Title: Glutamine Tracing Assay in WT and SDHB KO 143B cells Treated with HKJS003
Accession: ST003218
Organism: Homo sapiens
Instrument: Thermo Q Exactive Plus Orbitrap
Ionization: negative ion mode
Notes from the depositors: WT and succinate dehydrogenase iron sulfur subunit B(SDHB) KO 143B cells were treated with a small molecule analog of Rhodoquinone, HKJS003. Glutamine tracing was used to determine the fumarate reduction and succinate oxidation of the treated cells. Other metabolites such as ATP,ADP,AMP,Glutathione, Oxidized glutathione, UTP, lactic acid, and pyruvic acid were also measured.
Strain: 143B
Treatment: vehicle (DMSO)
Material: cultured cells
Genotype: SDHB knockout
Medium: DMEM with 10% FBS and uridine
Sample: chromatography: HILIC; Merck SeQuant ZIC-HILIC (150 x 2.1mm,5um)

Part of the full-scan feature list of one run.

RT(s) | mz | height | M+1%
692 | 192.077 | 6.5e4 | -
692 | 90.026 | 5.3e4 | -
693 | 158.054 | 6.8e4 | -
695 | 422.088 | 1.5e5 | 18
695 | 118.004 | 9.9e4 | -
695 | 219.088 | 8.3e4 | -
695 | 149.082 | 6.1e4 | -
695 | 99.044 | 5.6e4 | -
696 | 143.915 | 1.4e5 | -
696 | 161.913 | 5.0e4 | -
698 | 343.066 | 1.6e5 | -
698 | 344.063 | 9.8e4 | -
698 | 109.003 | 8.9e4 | -
698 | 135.038 | 6.3e4 | -
698 | 129.029 | 6.1e4 | -
698 | 88.003 | 5.9e4 | -
698 | 196.928 | 5.5e4 | -
698 | 116.079 | 5.3e4 | -
698 | 176.941 | 5.2e4 | -
698 | 125.071 | 5.2e4 | -
698 | 277.106 | 5.1e4 | -
699 | 376.035 | 2.6e5 | -
699 | 338.049 | 1.7e5 | -
699 | 95.916 | 1.2e5 | -
699 | 371.018 | 1.0e5 | -
699 | 136.949 | 8.7e4 | -
699 | 372.016 | 7.5e4 | -
699 | 150.001 | 5.8e4 | -
701 | 407.010 | 9.5e4 | -
701 | 80.010 | 6.5e4 | -
701 | 98.966 | 6.0e4 | -
701 | 374.028 | 5.7e4 | -
701 | 154.947 | 5.6e4 | -
702 | 375.038 | 3.6e5 | -
702 | 401.993 | 1.2e5 | -
702 | 408.007 | 8.2e4 | -
702 | 373.032 | 6.3e4 | -
702 | 169.086 | 5.5e4 | -
704 | 87.019 | 7.4e4 | -
704 | 159.893 | 6.9e4 | -
704 | 92.032 | 5.3e4 | -
705 | 74.992 | 1.2e5 | -
705 | 146.046 | 5.7e4 | -
705 | 153.066 | 5.3e4 | -
705 | 136.014 | 5.2e4 | -
707 | 170.996 | 6.7e4 | -
708 | 136.039 | 6.1e4 | -
708 | 133.065 | 5.6e4 | -
708 | 181.051 | 5.6e4 | -
708 | 108.032 | 5.5e4 | -
709 | 169.123 | 5.3e4 | -
710 | 581.033 | 1.0e5 | -
711 | 601.011 | 1.7e5 | 19
711 | 178.884 | 7.2e4 | -
711 | 160.892 | 7.1e4 | -
712 | 117.020 | 1.4e5 | -
712 | 402.996 | 9.3e4 | -
712 | 622.993 | 7.5e4 | -
712 | 94.040 | 6.5e4 | -
712 | 522.981 | 6.4e4 | -
712 | 112.936 | 6.3e4 | -
712 | 99.044 | 5.9e4 | -
714 | 274.873 | 1.2e5 | -
714 | 524.975 | 8.5e4 | -
714 | 213.149 | 7.5e4 | -
714 | 130.094 | 5.7e4 | -
714 | 129.038 | 5.1e4 | -
714 | 521.984 | 1.3e5 | -
714 | 525.973 | 5.8e4 | 17
715 | 156.894 | 6.4e4 | -
715 | 136.990 | 5.9e4 | -
715 | 200.173 | 5.2e4 | -
717 | 216.853 | 1.6e5 | -
717 | 198.917 | 5.3e4 | -
721 | 136.961 | 8.3e4 | -
721 | 90.026 | 5.3e4 | -
723 | 350.861 | 9.8e4 | -
723 | 274.881 | 6.1e4 | -
724 | 117.020 | 1.5e5 | -
724 | 106.044 | 6.2e4 | -
724 | 192.077 | 5.4e4 | -
724 | 112.998 | 5.1e4 | -
724 | 140.071 | 5.0e4 | -
725 | 161.913 | 5.4e4 | -
727 | 294.831 | 8.6e4 | -
728 | 117.020 | 2.3e5 | -
728 | 109.003 | 7.0e4 | -
728 | 176.941 | 6.2e4 | -
728 | 123.038 | 5.7e4 | -
728 | 164.057 | 5.3e4 | -
730 | 149.054 | 1.0e5 | -
730 | 118.004 | 8.6e4 | -
730 | 158.054 | 7.2e4 | -
730 | 94.040 | 7.2e4 | -
730 | 224.916 | 6.9e4 | -
730 | 196.910 | 6.6e4 | -
730 | 141.066 | 6.5e4 | -
730 | 92.928 | 6.3e4 | -
730 | 106.048 | 5.5e4 | -
731 | 122.966 | 5.7e4 | -
731 | 194.057 | 5.6e4 | -
733 | 135.038 | 6.1e4 | -
734 | 243.100 | 1.3e5 | -
734 | 226.073 | 1.2e5 | -
734 | 244.084 | 1.0e5 | -
734 | 269.116 | 7.6e4 | -
734 | 108.032 | 7.0e4 | -
734 | 257.116 | 7.0e4 | -
734 | 96.044 | 6.8e4 | -
734 | 163.051 | 6.6e4 | -
734 | 197.083 | 6.4e4 | -
734 | 231.100 | 6.2e4 | -
734 | 118.932 | 6.2e4 | -
734 | 95.060 | 6.2e4 | -
734 | 165.066 | 5.5e4 | -
734 | 186.157 | 5.1e4 | -
736 | 196.928 | 6.3e4 | -
736 | 151.039 | 5.7e4 | -
740 | 212.057 | 5.7e4 | -
741 | 201.078 | 2.9e5 | -
741 | 117.020 | 2.6e5 | -
741 | 94.003 | 2.3e5 | -
741 | 108.056 | 2.2e5 | -
741 | 203.093 | 1.7e5 | -
741 | 158.072 | 1.3e5 | -
741 | 188.094 | 9.4e4 | -
741 | 123.038 | 9.3e4 | -
741 | 168.041 | 9.1e4 | -
741 | 119.035 | 8.9e4 | -
741 | 207.088 | 8.8e4 | -
741 | 133.991 | 8.4e4 | -
741 | 201.089 | 8.1e4 | -
741 | 189.041 | 8.1e4 | -
741 | 79.029 | 7.8e4 | -
741 | 97.003 | 7.4e4 | -
741 | 158.054 | 7.4e4 | -
741 | 174.041 | 7.2e4 | -
741 | 164.065 | 7.1e4 | -
741 | 186.067 | 6.9e4 | -
741 | 206.068 | 6.7e4 | -
741 | 144.019 | 6.6e4 | -
741 | 167.057 | 6.4e4 | -
741 | 136.014 | 6.3e4 | -
741 | 129.029 | 6.3e4 | -
741 | 187.081 | 6.2e4 | -
741 | 245.079 | 6.0e4 | -
741 | 137.071 | 5.8e4 | -
741 | 93.045 | 5.6e4 | -
741 | 186.042 | 5.6e4 | -
741 | 254.105 | 5.5e4 | -
743 | 265.057 | 2.1e5 | 4
743 | 146.965 | 7.4e4 | -
743 | 121.059 | 6.1e4 | -
743 | 169.123 | 5.5e4 | -
744 | 185.090 | 1.3e5 | -
744 | 313.186 | 9.8e4 | 12
744 | 319.064 | 6.3e4 | -
744 | 130.094 | 6.2e4 | -
744 | 155.071 | 6.2e4 | -
744 | 80.010 | 5.3e4 | -
746 | 115.920 | 6.9e4 | -
747 | 203.088 | 6.0e4 | -
747 | 136.990 | 5.6e4 | -
749 | 308.066 | 1.5e5 | -
749 | 150.001 | 5.6e4 | -
749 | 169.086 | 5.6e4 | -
749 | 440.022 | 7.8e4 | -
750 | 110.024 | 3.8e5 | -
750 | 342.045 | 3.6e5 | 12
750 | 326.076 | 3.4e5 | -
750 | 330.089 | 2.8e5 | 27
750 | 307.069 | 2.2e5 | -
750 | 327.087 | 1.8e5 | -
750 | 323.073 | 1.4e5 | -
750 | 328.090 | 1.3e5 | -
750 | 190.062 | 1.0e5 | -
750 | 231.089 | 6.8e4 | -
750 | 305.063 | 5.5e4 | -
750 | 88.003 | 5.5e4 | -
750 | 347.062 | 5.2e4 | -
750 | 181.051 | 5.2e4 | -
750 | 444.943 | 5.1e4 | -
750 | 329.094 | 3.8e5 | -
750 | 324.077 | 1.9e5 | -
750 | 312.079 | 1.0e5 | 19
750 | 245.068 | 7.3e4 | 14
750 | 462.004 | 5.9e4 | -
751 | 146.035 | 3.8e5 | -
751 | 135.055 | 2.3e5 | -
751 | 76.003 | 1.8e5 | -
751 | 311.083 | 1.7e5 | -
751 | 204.089 | 1.6e5 | -
751 | 89.013 | 1.6e5 | -
751 | 158.035 | 1.5e5 | -
751 | 155.036 | 1.3e5 | -
751 | 216.051 | 1.2e5 | -
751 | 177.041 | 1.2e5 | -
751 | 115.014 | 1.2e5 | -
751 | 147.055 | 9.9e4 | -
751 | 189.041 | 9.2e4 | -
751 | 328.083 | 9.0e4 | -
751 | 159.527 | 8.7e4 | -
751 | 306.066 | 8.6e4 | -
751 | 144.019 | 8.5e4 | -
751 | 158.054 | 8.4e4 | -
751 | 172.070 | 8.2e4 | -
751 | 146.046 | 8.1e4 | -
751 | 192.077 | 8.0e4 | -
751 | 164.065 | 7.9e4 | -
751 | 109.003 | 7.7e4 | -
751 | 197.083 | 7.5e4 | -
751 | 309.076 | 7.4e4 | -
751 | 447.943 | 7.4e4 | 11
751 | 187.073 | 7.3e4 | -
751 | 135.038 | 7.3e4 | -
751 | 163.050 | 7.1e4 | -
751 | 108.032 | 7.1e4 | -
751 | 92.032 | 7.0e4 | -
751 | 93.045 | 6.5e4 | -
751 | 149.082 | 6.2e4 | -
751 | 182.056 | 6.1e4 | -
751 | 199.097 | 5.5e4 | -
751 | 186.041 | 5.4e4 | -
751 | 84.027 | 5.4e4 | -
751 | 167.045 | 5.2e4 | -
751 | 124.014 | 5.2e4 | -
752 | 419.988 | 3.4e5 | 21
752 | 364.027 | 6.8e4 | 15
752 | 445.942 | 5.2e4 | -
753 | 117.020 | 3.2e5 | -
753 | 214.073 | 2.8e5 | -
753 | 158.046 | 2.7e5 | -
753 | 188.057 | 2.5e5 | -
753 | 210.078 | 2.5e5 | -
753 | 228.089 | 2.4e5 | -
753 | 147.030 | 2.2e5 | -
753 | 225.089 | 2.0e5 | 5
753 | 200.057 | 1.9e5 | -
753 | 135.067 | 1.8e5 | -
753 | 119.060 | 1.8e5 | -
753 | 199.062 | 1.6e5 | -
753 | 142.040 | 1.6e5 | -
753 | 164.082 | 1.5e5 | -
753 | 143.036 | 1.5e5 | -
753 | 191.093 | 1.4e5 | -
753 | 176.082 | 1.4e5 | -
753 | 241.084 | 1.3e5 | -
753 | 199.073 | 1.3e5 | -
753 | 185.046 | 1.3e5 | -
753 | 230.105 | 1.3e5 | -
753 | 170.046 | 1.2e5 | -
753 | 215.093 | 1.1e5 | -
753 | 117.045 | 1.0e5 | -
753 | 123.030 | 9.7e4 | -
753 | 223.074 | 9.2e4 | -
753 | 201.089 | 8.9e4 | -
753 | 212.057 | 8.8e4 | -
753 | 217.084 | 8.7e4 | -
753 | 220.084 | 8.4e4 | -
753 | 215.068 | 8.3e4 | -
753 | 119.035 | 7.8e4 | -
753 | 227.105 | 7.8e4 | -
753 | 218.104 | 7.6e4 | -
753 | 106.036 | 7.4e4 | -
753 | 221.068 | 7.0e4 | -
753 | 160.070 | 7.0e4 | -
753 | 197.058 | 6.9e4 | -
753 | 282.111 | 6.6e4 | -
753 | 180.041 | 6.5e4 | -
753 | 264.101 | 6.0e4 | -
753 | 106.048 | 5.8e4 | -
753 | 178.073 | 5.8e4 | -
753 | 226.110 | 5.7e4 | -
753 | 95.060 | 5.6e4 | -
753 | 281.116 | 5.3e4 | -
757 | 79.029 | 8.3e4 | -
757 | 83.013 | 7.2e4 | -
757 | 140.071 | 5.1e4 | -
759 | 115.920 | 7.0e4 | -
759 | 84.027 | 5.9e4 | -
759 | 93.045 | 5.8e4 | -
759 | 168.041 | 5.7e4 | -
759 | 112.003 | 5.3e4 | -
759 | 160.892 | 5.2e4 | -
759 | 164.057 | 5.0e4 | -
760 | 117.020 | 1.9e5 | -
760 | 84.019 | 8.9e4 | -
760 | 94.040 | 7.2e4 | -
760 | 122.071 | 5.4e4 | -
762 | 96.044 | 6.0e4 | -
762 | 194.946 | 5.5e4 | -
762 | 116.079 | 5.4e4 | -
766 | 169.123 | 5.6e4 | -
767 | 200.173 | 5.7e4 | -
769 | 206.163 | 5.2e4 | -
770 | 235.953 | 1.0e5 | -
770 | 163.050 | 5.9e4 | -
772 | 117.020 | 1.9e5 | -
772 | 174.107 | 1.0e5 | -
772 | 95.060 | 5.3e4 | -
772 | 164.065 | 5.2e4 | -
773 | 151.039 | 5.0e4 | -
775 | 131.081 | 2.8e5 | -
776 | 235.079 | 6.3e4 | -
776 | 108.032 | 5.6e4 | -
776 | 122.071 | 5.6e4 | -
777 | 195.086 | 1.6e5 | -
777 | 293.064 | 9.8e4 | -
777 | 133.065 | 7.8e4 | -
777 | 142.050 | 6.4e4 | -
779 | 136.990 | 5.9e4 | -
780 | 186.157 | 5.9e4 | -
782 | 117.020 | 1.2e5 | -
782 | 196.910 | 7.1e4 | -
783 | 104.024 | 9.8e4 | -
783 | 313.931 | 5.6e4 | -
786 | 176.941 | 7.3e4 | -
786 | 140.965 | 5.2e4 | -
788 | 201.089 | 7.3e4 | -
788 | 161.913 | 6.7e4 | -
789 | 182.056 | 5.6e4 | -
789 | 137.054 | 5.5e4 | -
789 | 95.060 | 5.4e4 | -
789 | 119.035 | 5.4e4 | -
789 | 215.057 | 5.2e4 | -
790 | 117.020 | 1.6e5 | -
790 | 140.071 | 6.0e4 | -
790 | 118.004 | 5.8e4 | -
790 | 174.041 | 5.2e4 | -
793 | 99.044 | 5.9e4 | -
793 | 172.105 | 5.1e4 | -
793 | 98.966 | 5.0e4 | -
795 | 133.013 | 5.3e4 | -
796 | 117.020 | 1.8e5 | -
796 | 90.922 | 6.1e4 | -
796 | 164.065 | 5.1e4 | -
801 | 201.089 | 7.9e4 | -
801 | 136.961 | 7.5e4 | -
801 | 229.073 | 6.0e4 | -
802 | 216.853 | 1.2e5 | -
803 | 117.020 | 2.3e5 | -
803 | 196.036 | 5.5e4 | -
805 | 94.003 | 2.8e5 | -
805 | 121.059 | 5.7e4 | -
805 | 294.831 | 5.2e4 | -
806 | 273.884 | 1.5e5 | -
806 | 118.932 | 5.8e4 | -
806 | 151.039 | 5.7e4 | -
808 | 74.992 | 1.6e5 | -
809 | 112.936 | 2.3e5 | -
809 | 120.971 | 5.4e4 | -
811 | 169.123 | 5.2e4 | -
812 | 117.020 | 1.9e5 | -
812 | 107.037 | 9.6e4 | -
812 | 94.040 | 7.6e4 | -
812 | 140.034 | 5.8e4 | -
812 | 178.073 | 5.7e4 | -
812 | 194.057 | 5.6e4 | -
814 | 136.949 | 7.5e4 | -
814 | 131.090 | 6.1e4 | -
814 | 88.003 | 5.0e4 | -
815 | 168.041 | 5.7e4 | -
815 | 150.001 | 5.3e4 | -
818 | 196.928 | 6.6e4 | -
819 | 117.020 | 2.9e5 | -
819 | 217.073 | 1.3e5 | -
819 | 172.051 | 1.3e5 | -
819 | 229.084 | 1.3e5 | -
819 | 146.046 | 1.0e5 | -
819 | 219.088 | 1.0e5 | -
819 | 182.047 | 9.4e4 | -
819 | 118.004 | 8.9e4 | -
819 | 115.029 | 8.6e4 | -
819 | 144.019 | 8.4e4 | -
819 | 174.041 | 8.1e4 | -
819 | 215.068 | 7.7e4 | -
819 | 167.045 | 7.4e4 | -
819 | 271.095 | 7.3e4 | -
819 | 174.030 | 7.0e4 | -
819 | 206.068 | 6.7e4 | -
819 | 187.073 | 6.6e4 | -
819 | 217.084 | 6.6e4 | -
819 | 164.065 | 6.4e4 | -
819 | 186.067 | 6.2e4 | -
819 | 216.052 | 6.1e4 | -
819 | 108.032 | 6.1e4 | -
819 | 131.043 | 6.0e4 | -
819 | 163.051 | 5.8e4 | -
819 | 122.071 | 5.5e4 | -
819 | 95.060 | 5.4e4 | -
819 | 158.054 | 5.2e4 | -
819 | 238.073 | 5.2e4 | -
819 | 149.082 | 5.0e4 | -
821 | 116.079 | 5.2e4 | -
824 | 127.039 | 5.7e4 | -
828 | 99.008 | 5.3e4 | -
831 | 186.157 | 5.2e4 | -
834 | 76.003 | 2.2e5 | -
834 | 176.046 | 2.0e5 | -
834 | 180.077 | 1.0e5 | -
